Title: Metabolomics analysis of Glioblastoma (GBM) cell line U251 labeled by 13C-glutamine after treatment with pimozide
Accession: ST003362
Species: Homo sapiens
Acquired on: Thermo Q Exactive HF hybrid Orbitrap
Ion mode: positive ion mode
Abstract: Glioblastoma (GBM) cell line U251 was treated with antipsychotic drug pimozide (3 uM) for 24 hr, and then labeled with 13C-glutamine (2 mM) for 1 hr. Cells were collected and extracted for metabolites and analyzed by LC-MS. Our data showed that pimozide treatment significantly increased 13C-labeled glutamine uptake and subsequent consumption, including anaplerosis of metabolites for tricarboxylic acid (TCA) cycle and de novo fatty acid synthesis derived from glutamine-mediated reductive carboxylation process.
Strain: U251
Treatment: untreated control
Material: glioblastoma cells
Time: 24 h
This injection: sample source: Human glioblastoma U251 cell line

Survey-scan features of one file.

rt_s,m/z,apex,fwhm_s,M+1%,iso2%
380,146.092,3.3e5,2,-,-
380,124.075,3.0e5,3,-,-
380,354.211,1.7e5,3,-,-
380,180.086,4.0e5,3,-,-
380,198.097,3.6e5,3,-,-
380,203.052,1.9e5,3,-,-
381,113.059,2.0e5,6,-,-
381,206.048,1.6e5,5,-,-
381,163.110,3.3e5,2,-,-
381,298.149,1.8e5,2,-,-
381,171.101,1.7e5,4,-,-
381,419.314,1.6e5,4,-,-
381,378.211,5.1e5,2,-,-
381,165.065,4.2e5,3,-,-
381,380.227,4.0e5,3,-,-
381,454.263,3.1e5,2,-,-
381,476.393,2.4e5,2,-,-
381,101.059,2.4e5,6,-,-
381,318.190,2.3e5,4,-,-
381,348.201,2.2e5,3,-,-
381,514.284,2.2e5,2,-,-
381,472.273,2.1e5,2,-,-
381,381.224,2.1e5,2,-,-
381,349.117,2.0e5,2,-,-
381,284.127,2.0e5,2,-,-
381,393.224,2.0e5,2,-,-
381,186.112,1.9e5,2,-,-
381,455.263,1.9e5,2,-,-
381,377.227,1.7e5,2,-,-
381,205.118,1.7e5,2,-,-
381,176.037,1.7e5,3,-,-
381,406.243,1.7e5,1,-,-
381,251.125,1.7e5,2,-,-
381,109.065,1.7e5,4,-,-
381,168.065,1.6e5,7,-,-
381,528.301,1.6e5,1,-,-
381,439.265,1.5e5,1,-,-
382,440.247,4.1e5,2,24,-
382,452.248,3.2e5,2,-,-
382,271.074,3.1e5,4,-,-
382,392.227,2.6e5,3,-,-
382,183.101,2.6e5,6,-,-
382,424.253,2.6e5,2,17,-
382,426.232,2.3e5,3,-,-
382,436.253,2.0e5,2,28,-
382,365.227,2.0e5,3,-,-
382,408.222,2.0e5,3,-,-
382,137.096,1.8e5,4,-,-
382,304.175,1.7e5,2,-,-
382,526.285,1.7e5,2,-,-
382,262.050,1.7e5,3,-,-
382,480.279,1.6e5,1,-,-
382,466.263,1.6e5,2,-,-
382,510.290,1.6e5,2,-,-
382,498.290,1.5e5,1,-,-
382,438.268,1.5e5,2,-,-
382,366.211,4.5e5,3,-,-
382,620.170,1.7e5,1,-,-
382,164.091,1.5e5,1,-,-
382,235.165,6.3e5,2,-,-
382,140.068,5.2e5,3,-,-
382,156.042,2.2e5,3,-,-
382,80.948,1.8e5,3,-,-
382,119.083,3.1e5,2,-,-
382,294.154,2.5e5,5,-,-
382,362.216,1.9e5,3,-,-
382,222.096,2.5e5,3,-,-
382,103.086,4.3e5,3,-,-
382,109.101,1.8e5,6,-,-
382,364.232,1.6e5,1,-,-
383,155.106,1.6e5,6,-,-
383,396.221,2.0e5,3,-,-
383,204.086,4.6e5,4,-,-
383,203.138,3.7e5,2,-,-
383,186.076,1.8e5,2,-,-
384,388.253,1.5e5,4,-,-
384,202.155,1.5e5,2,-,-
384,158.092,2.0e5,2,-,-
384,156.102,1.9e5,3,-,-
384,166.097,3.4e5,2,-,-
384,337.160,2.8e5,2,-,-
384,160.096,1.7e5,4,-,-
385,61.028,1.2e6,11,-,-
385,360.200,1.6e5,3,-,-
385,422.237,5.4e5,3,-,-
385,512.269,3.5e5,1,-,-
385,478.263,2.3e5,2,-,-
385,420.222,2.2e5,2,-,-
385,260.053,2.2e5,1,-,-
385,508.274,2.0e5,2,-,-
385,393.223,1.7e5,3,-,-
385,90.091,3.3e5,3,-,-
385,72.072,3.1e5,3,-,-
385,438.232,6.0e5,3,-,-
385,450.232,4.2e5,3,-,-
385,143.069,3.7e5,2,-,-
385,496.274,3.0e5,3,-,-
385,160.034,2.9e5,2,-,-
385,390.211,2.3e5,2,-,-
386,123.091,6.1e5,3,-,-
